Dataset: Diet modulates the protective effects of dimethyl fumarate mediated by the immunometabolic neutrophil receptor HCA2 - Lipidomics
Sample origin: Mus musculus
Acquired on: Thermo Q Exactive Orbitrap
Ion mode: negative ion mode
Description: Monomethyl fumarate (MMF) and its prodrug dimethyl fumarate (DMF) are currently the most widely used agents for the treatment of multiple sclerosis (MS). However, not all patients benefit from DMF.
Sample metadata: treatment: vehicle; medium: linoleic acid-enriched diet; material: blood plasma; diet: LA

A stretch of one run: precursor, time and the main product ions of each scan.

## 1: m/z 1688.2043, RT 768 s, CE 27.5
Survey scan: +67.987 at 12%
m_z <- c(281.249, 283.265, 282.252, 772.585, 773.596, 692.127, 770.093, 985.675, 765.831, 365.875, 543.614, 270.059, 327.039, 260.777)
rel <- c(100, 33, 24, 21, 17, 14, 14, 12, 12, 12, 11, 11, 11, 10)

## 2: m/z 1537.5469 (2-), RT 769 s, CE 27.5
m_z <- c(281.249, 1454.875, 772.587, 1455.878, 306.084, 283.264, 773.594, 1147.784, 282.252, 1664.860, 1228.098, 2140.004, 1248.961, 885.710)
rel <- c(100, 76, 72, 66, 32, 29, 21, 17, 12, 8, 8, 8, 7, 7)

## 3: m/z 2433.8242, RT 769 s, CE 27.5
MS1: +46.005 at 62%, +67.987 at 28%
m_z <- c(281.249, 772.588, 283.264, 773.591, 282.251, 795.639, 1739.271, 798.596, 309.281, 392.707, 305.248, 991.810, 389.906, 566.631)
rel <- c(100, 43, 31, 20, 15, 12, 12, 11, 11, 10, 9, 9, 8, 8)

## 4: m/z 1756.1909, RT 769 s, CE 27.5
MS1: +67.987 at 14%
m_z <- c(1468.455, 804.655, 426.998, 842.320, 486.207, 306.227, 322.182, 396.215, 389.134, 335.860, 168.388, 157.332)
rel <- c(100, 89, 79, 76, 76, 75, 72, 67, 65, 60, 52, 50)

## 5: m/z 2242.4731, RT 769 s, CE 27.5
m_z <- c(1454.876, 1455.881, 306.083, 1147.787, 260.483, 454.303, 501.690, 378.533, 304.663, 242.538, 208.035, 161.535, 176.612)
rel <- c(100, 60, 48, 20, 13, 13, 12, 12, 11, 11, 10, 8, 8)

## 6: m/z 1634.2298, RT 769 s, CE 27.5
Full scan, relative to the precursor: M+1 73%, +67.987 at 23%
m_z <- c(281.249, 283.265, 772.588, 890.642, 1315.877, 1314.739, 601.909, 141.792, 164.378, 155.974)
rel <- c(100, 40, 20, 12, 11, 10, 10, 6, 5, 5)

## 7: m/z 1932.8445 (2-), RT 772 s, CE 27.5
m_z <- c(281.248, 772.585, 1454.872, 1455.885, 1456.889, 283.264, 306.084, 773.591, 1509.831, 2068.472, 1419.559, 508.342, 282.251, 396.687)
rel <- c(100, 92, 87, 73, 38, 27, 26, 18, 18, 17, 15, 15, 13, 13)

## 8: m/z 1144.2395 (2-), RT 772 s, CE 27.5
m_z <- c(1146.476, 638.816, 1232.784, 606.210, 534.952, 667.857, 351.713, 339.175, 264.258, 455.354, 300.636, 354.139, 186.228, 157.919)
rel <- c(100, 92, 81, 78, 78, 77, 68, 63, 62, 62, 58, 58, 50, 42)

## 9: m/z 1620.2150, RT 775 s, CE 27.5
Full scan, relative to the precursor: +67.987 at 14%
m_z <- c(281.249, 772.587, 283.264, 508.342, 168.044, 224.070, 490.332)
rel <- c(100, 40, 32, 7, 2, 2, 1)

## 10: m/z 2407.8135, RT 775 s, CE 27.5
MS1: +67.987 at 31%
m_z <- c(281.249, 772.587, 283.264, 773.593, 282.252, 508.342, 284.268, 224.070, 490.330, 168.044, 283.232, 1189.652, 283.297, 506.326)
rel <- c(100, 50, 36, 9, 7, 7, 2, 2, 1, 1, 1, 1, 1, 1)

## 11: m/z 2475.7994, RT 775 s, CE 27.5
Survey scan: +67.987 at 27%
m_z <- c(281.249, 772.585, 283.265, 913.402, 598.598, 226.176, 228.023, 217.391, 220.923)
rel <- c(100, 51, 35, 20, 14, 13, 13, 12, 11)

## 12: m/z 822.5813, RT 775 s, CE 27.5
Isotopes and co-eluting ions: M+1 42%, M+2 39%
m_z <- c(281.249, 283.264, 91.977, 772.581, 508.341, 681.634, 229.233, 541.670, 168.044, 89.937, 76.085, 97.053)
rel <- c(100, 34, 10, 7, 3, 3, 3, 3, 2, 2, 2, 2)

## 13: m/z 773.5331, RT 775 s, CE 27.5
m_z <- c(281.249, 282.252, 283.264, 284.268, 168.044, 91.976, 509.344, 224.070, 508.343, 78.959)
rel <- c(100, 66, 32, 23, 4, 4, 3, 3, 2, 1)

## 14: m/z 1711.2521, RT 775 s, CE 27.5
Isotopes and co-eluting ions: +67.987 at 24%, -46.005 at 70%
m_z <- c(1643.346, 1530.848, 1284.138, 737.050, 795.652, 918.407, 141.639, 172.181, 126.818, 181.681, 156.342, 131.967)
rel <- c(100, 87, 81, 75, 75, 74, 51, 41, 40, 37, 37, 33)

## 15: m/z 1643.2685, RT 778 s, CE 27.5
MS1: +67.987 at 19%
m_z <- c(795.640, 281.248, 168.044, 772.587, 283.265, 1609.724, 920.942, 280.933, 702.759, 275.758, 489.764, 517.203, 319.620, 281.222)
rel <- c(100, 10, 8, 4, 4, 2, 2, 2, 2, 2, 2, 2, 1, 1)

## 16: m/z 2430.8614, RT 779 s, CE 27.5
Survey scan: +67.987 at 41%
m_z <- c(795.640, 281.249, 796.640, 772.585, 1386.348, 283.266, 1667.307, 1227.549, 492.846, 499.807, 177.874, 168.044, 167.813, 178.864)
rel <- c(100, 19, 15, 11, 8, 8, 7, 7, 5, 5, 4, 4, 4, 4)

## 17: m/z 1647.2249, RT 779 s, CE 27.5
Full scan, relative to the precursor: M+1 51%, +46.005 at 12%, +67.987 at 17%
m_z <- c(281.248, 282.253, 283.266, 798.646, 772.588, 1581.467, 1056.153, 749.324, 1313.752, 405.037, 168.044, 205.262, 219.027, 178.649)
rel <- c(100, 31, 22, 21, 18, 18, 16, 16, 15, 14, 11, 11, 11, 9)

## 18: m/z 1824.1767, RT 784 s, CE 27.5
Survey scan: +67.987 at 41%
m_z <- c(717.582, 446.813, 261.149)
rel <- c(100, 83, 80)

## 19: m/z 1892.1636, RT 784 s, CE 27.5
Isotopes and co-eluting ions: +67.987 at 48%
m_z <- c(248.962, 1593.297, 1052.499, 785.830, 884.012, 479.085, 814.226, 592.847, 289.661, 284.060, 226.537, 277.808, 390.747, 299.325)
rel <- c(100, 69, 62, 54, 53, 51, 51, 47, 43, 42, 41, 41, 40, 37)

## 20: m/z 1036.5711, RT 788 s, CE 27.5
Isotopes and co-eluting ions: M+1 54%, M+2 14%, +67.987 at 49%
m_z <- c(112.987, 91.972, 180.974, 91.978, 424.429, 284.814)
rel <- c(100, 7, 6, 5, 3, 3)

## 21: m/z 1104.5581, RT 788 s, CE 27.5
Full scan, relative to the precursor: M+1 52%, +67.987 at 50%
m_z <- c(112.987, 91.973, 180.974, 248.962, 91.979, 549.028, 208.947, 849.569, 88.117)
rel <- c(100, 32, 17, 13, 11, 7, 6, 6, 5)

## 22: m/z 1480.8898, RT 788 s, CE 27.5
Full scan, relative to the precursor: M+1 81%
m_z <- c(1480.881, 306.083, 1348.216, 466.538, 468.767, 272.823, 376.776, 158.047, 928.391, 341.396)
rel <- c(100, 86, 36, 34, 34, 33, 31, 30, 29, 28)

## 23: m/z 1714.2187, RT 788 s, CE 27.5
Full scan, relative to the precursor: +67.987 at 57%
m_z <- c(1634.856, 1318.737, 1053.531, 658.545, 339.188, 523.352, 405.117, 230.825, 229.829, 266.122, 212.100, 202.713, 131.445, 160.166)
rel <- c(100, 98, 87, 82, 70, 69, 65, 61, 61, 58, 55, 52, 49, 47)

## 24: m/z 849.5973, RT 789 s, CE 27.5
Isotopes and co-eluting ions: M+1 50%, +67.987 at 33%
m_z <- c(61.988, 91.973, 91.979, 540.293, 677.114, 343.724, 294.875, 511.244)
rel <- c(100, 17, 15, 10, 10, 9, 8, 8)

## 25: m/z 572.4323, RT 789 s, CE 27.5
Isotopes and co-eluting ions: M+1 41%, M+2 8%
m_z <- c(572.433, 91.977, 183.848, 220.886, 77.999, 471.141)
rel <- c(100, 20, 7, 7, 7, 7)

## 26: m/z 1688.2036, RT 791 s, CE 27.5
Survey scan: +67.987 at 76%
m_z <- c(281.249, 935.024, 725.323, 391.193, 311.854, 382.889, 444.847, 416.423, 117.918, 161.426, 135.551)
rel <- c(100, 68, 63, 62, 61, 56, 53, 52, 38, 38, 31)

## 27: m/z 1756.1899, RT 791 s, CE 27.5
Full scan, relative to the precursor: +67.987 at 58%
m_z <- c(912.478, 1029.674, 1026.063, 221.960, 189.483, 141.967)
rel <- c(100, 94, 94, 72, 54, 44)

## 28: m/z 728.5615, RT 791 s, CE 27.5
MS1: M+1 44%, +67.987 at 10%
m_z <- c(279.233, 466.330, 91.973, 448.320, 728.561, 175.811, 209.075, 376.734, 279.257)
rel <- c(100, 12, 12, 7, 4, 3, 3, 3, 2)

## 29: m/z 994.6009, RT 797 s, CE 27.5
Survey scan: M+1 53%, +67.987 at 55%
m_z <- c(112.987, 91.973, 91.979, 153.241, 359.608, 216.326, 150.432)
rel <- c(100, 11, 8, 5, 5, 5, 4)

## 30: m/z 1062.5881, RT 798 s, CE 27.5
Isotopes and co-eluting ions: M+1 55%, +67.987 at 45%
m_z <- c(112.987, 91.977, 180.974, 245.972, 231.899, 256.996, 155.063)
rel <- c(100, 19, 13, 6, 5, 5, 4)

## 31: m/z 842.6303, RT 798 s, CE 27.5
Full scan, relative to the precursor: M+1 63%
m_z <- c(333.280, 305.249, 91.976, 782.608, 366.979, 182.917, 232.171, 213.010, 183.096)
rel <- c(100, 58, 43, 18, 11, 10, 10, 9, 9)

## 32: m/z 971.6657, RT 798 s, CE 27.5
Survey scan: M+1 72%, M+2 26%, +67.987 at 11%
m_z <- c(91.975, 113.026, 839.007, 722.818, 359.298, 549.621, 327.051, 162.911, 75.873)
rel <- c(100, 63, 23, 23, 22, 20, 20, 18, 18)

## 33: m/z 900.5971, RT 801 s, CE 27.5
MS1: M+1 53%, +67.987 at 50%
m_z <- c(112.987, 91.974, 748.187, 74.997, 72.997)
rel <- c(100, 13, 3, 2, 2)

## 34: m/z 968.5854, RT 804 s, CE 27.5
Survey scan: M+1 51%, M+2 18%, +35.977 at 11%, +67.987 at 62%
m_z <- c(112.987, 91.975, 442.989, 553.323, 241.932, 91.933)
rel <- c(100, 26, 7, 6, 6, 5)

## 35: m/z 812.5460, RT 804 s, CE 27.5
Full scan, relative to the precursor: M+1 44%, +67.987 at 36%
m_z <- c(281.249, 283.265, 91.976, 140.013, 744.557, 274.806, 281.219, 212.846, 536.036, 79.880, 83.884, 84.935)
rel <- c(100, 38, 22, 6, 6, 5, 5, 5, 5, 5, 4, 4)

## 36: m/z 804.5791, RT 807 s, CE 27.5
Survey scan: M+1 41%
m_z <- c(281.249, 91.978, 255.234, 91.971, 514.164, 588.527, 229.840, 257.035, 79.886)
rel <- c(100, 58, 27, 20, 14, 11, 11, 10, 9)

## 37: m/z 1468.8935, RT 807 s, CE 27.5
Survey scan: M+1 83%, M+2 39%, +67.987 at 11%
m_z <- c(1468.907, 306.082, 158.047, 1446.168, 958.733, 247.191, 226.260, 764.686, 524.854, 193.977, 261.073)
rel <- c(100, 76, 23, 18, 17, 15, 15, 14, 13, 12, 12)

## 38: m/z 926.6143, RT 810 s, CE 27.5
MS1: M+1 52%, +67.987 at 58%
m_z <- c(112.987, 91.976, 648.524, 826.611, 417.246, 129.058, 150.044)
rel <- c(100, 22, 5, 5, 5, 4, 4)

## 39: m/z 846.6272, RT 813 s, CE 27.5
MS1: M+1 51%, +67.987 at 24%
m_z <- c(281.249, 91.977, 297.280, 250.331, 120.290, 104.233, 206.614, 131.517)
rel <- c(100, 27, 19, 7, 7, 7, 7, 6)

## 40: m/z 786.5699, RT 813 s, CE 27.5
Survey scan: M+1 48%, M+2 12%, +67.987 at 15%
m_z <- c(281.249, 91.973, 91.979, 347.344, 351.862, 341.177, 345.363, 139.879, 79.058, 96.910)
rel <- c(100, 15, 10, 6, 5, 5, 5, 5, 5, 4)

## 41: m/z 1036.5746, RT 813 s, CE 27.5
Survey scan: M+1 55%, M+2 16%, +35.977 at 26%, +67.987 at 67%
m_z <- c(112.987, 91.979, 91.972, 187.223, 417.197, 544.615, 86.875, 274.911, 73.927)
rel <- c(100, 25, 19, 10, 9, 9, 8, 8, 8)

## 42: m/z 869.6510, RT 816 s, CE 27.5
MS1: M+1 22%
m_z <- c(61.988, 91.973, 91.979, 138.979, 359.295, 308.829, 406.684, 141.022, 265.736, 103.038, 67.889, 62.025)
rel <- c(100, 77, 49, 28, 28, 28, 26, 24, 24, 20, 20, 18)

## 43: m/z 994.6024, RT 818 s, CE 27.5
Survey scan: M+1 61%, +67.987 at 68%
m_z <- c(112.987, 91.979, 91.972, 215.749, 639.532, 926.646, 152.119, 637.684, 183.153)
rel <- c(100, 12, 11, 5, 4, 4, 4, 4, 4)

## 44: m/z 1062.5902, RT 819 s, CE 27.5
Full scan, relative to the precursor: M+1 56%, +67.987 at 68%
m_z <- c(112.987, 91.974, 180.974, 933.726, 348.850)
rel <- c(100, 23, 11, 5, 5)

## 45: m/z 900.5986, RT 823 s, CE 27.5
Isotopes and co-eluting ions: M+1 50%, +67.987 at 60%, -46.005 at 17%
m_z <- c(112.987, 91.978, 91.971, 236.183, 446.474, 839.627, 436.200, 784.602, 621.784, 159.161, 76.874)
rel <- c(100, 33, 18, 10, 9, 9, 9, 9, 9, 9, 7)

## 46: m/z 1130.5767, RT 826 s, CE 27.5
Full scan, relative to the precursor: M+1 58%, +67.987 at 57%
m_z <- c(112.987, 91.973, 180.974, 183.051, 88.898, 100.116, 83.907)
rel <- c(100, 33, 9, 7, 6, 6, 6)

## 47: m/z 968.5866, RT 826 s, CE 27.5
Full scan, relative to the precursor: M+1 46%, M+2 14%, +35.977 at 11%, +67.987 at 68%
m_z <- c(112.987, 91.977, 870.552, 599.057, 951.129, 891.636)
rel <- c(100, 37, 14, 12, 11, 11)

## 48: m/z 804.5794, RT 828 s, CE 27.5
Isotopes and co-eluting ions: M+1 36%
m_z <- c(281.248, 255.234, 91.977, 138.937, 282.978, 112.093, 111.076)
rel <- c(100, 41, 30, 12, 11, 10, 9)

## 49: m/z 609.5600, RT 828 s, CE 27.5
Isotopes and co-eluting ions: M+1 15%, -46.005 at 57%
m_z <- c(91.974, 227.045, 211.686, 55.574, 116.675, 55.727)
rel <- c(100, 45, 33, 32, 30, 27)

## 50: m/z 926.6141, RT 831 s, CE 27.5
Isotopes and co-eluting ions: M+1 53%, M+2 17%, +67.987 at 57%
m_z <- c(112.987, 91.978, 91.972, 209.807, 246.110, 86.078)
rel <- c(100, 27, 10, 6, 5, 4)

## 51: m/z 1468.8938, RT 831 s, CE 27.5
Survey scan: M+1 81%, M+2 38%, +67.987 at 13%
m_z <- c(306.083, 1468.889, 1161.801, 158.047, 958.723, 101.025, 634.614, 113.026, 262.093, 218.067, 154.052, 796.674, 116.036, 186.042)
rel <- c(100, 95, 26, 21, 12, 10, 9, 8, 8, 7, 7, 6, 6, 6)

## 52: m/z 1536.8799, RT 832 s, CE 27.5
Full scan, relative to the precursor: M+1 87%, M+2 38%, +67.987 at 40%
m_z <- c(1468.887, 306.083, 328.064, 1161.796, 158.047, 958.719, 163.217, 124.696, 936.850, 1062.137, 310.052, 262.094, 389.490, 402.620)
rel <- c(100, 59, 33, 23, 15, 12, 8, 7, 7, 7, 7, 7, 7, 6)

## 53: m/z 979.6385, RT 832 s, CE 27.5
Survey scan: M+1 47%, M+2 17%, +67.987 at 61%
m_z <- c(112.987, 91.977, 783.638, 130.961, 215.171, 260.063, 91.972, 116.103)
rel <- c(100, 28, 17, 9, 8, 8, 8, 8)

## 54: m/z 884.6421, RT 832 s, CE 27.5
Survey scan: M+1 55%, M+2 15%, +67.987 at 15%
m_z <- c(333.280, 283.265, 91.973, 279.231, 305.249, 91.979, 816.271, 361.312, 311.295, 566.503, 592.062, 704.186, 205.011, 321.169)
rel <- c(100, 30, 23, 20, 18, 17, 12, 12, 11, 11, 10, 10, 10, 10)

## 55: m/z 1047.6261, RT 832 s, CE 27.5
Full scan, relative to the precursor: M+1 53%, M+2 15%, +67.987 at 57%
m_z <- c(112.987, 91.978, 91.972, 161.118, 436.451, 122.946)
rel <- c(100, 30, 24, 13, 12, 10)

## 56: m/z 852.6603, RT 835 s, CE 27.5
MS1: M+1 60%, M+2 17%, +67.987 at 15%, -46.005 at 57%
m_z <- c(91.973, 89.025, 644.600, 91.979, 101.026, 705.132, 226.836, 709.929)
rel <- c(100, 96, 79, 75, 55, 50, 45, 41)

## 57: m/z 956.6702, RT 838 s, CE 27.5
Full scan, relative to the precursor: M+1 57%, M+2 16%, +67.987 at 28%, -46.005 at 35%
m_z <- c(112.987, 91.973, 91.979, 877.228, 877.047, 598.395, 609.154, 669.259, 81.017, 281.165, 945.805, 520.793, 89.954)
rel <- c(100, 48, 31, 17, 17, 16, 16, 16, 15, 15, 14, 14, 12)

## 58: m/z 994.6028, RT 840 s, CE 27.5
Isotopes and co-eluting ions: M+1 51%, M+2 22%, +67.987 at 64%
m_z <- c(112.987, 91.974, 414.108, 700.696, 438.181, 192.032, 878.675, 211.834, 167.914, 144.047, 147.147)
rel <- c(100, 47, 15, 14, 14, 14, 13, 13, 12, 11, 11)

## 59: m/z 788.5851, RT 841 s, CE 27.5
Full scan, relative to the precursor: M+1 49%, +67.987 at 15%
m_z <- c(281.249, 91.972, 91.978, 135.174, 225.177, 58.918, 169.214)
rel <- c(100, 10, 9, 5, 5, 4, 4)

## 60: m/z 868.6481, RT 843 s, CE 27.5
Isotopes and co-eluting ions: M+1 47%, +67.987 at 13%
m_z <- c(331.265, 808.611, 91.974, 128.932, 779.993, 129.950, 141.988, 111.127, 107.991)
rel <- c(100, 13, 12, 11, 11, 11, 10, 9, 9)
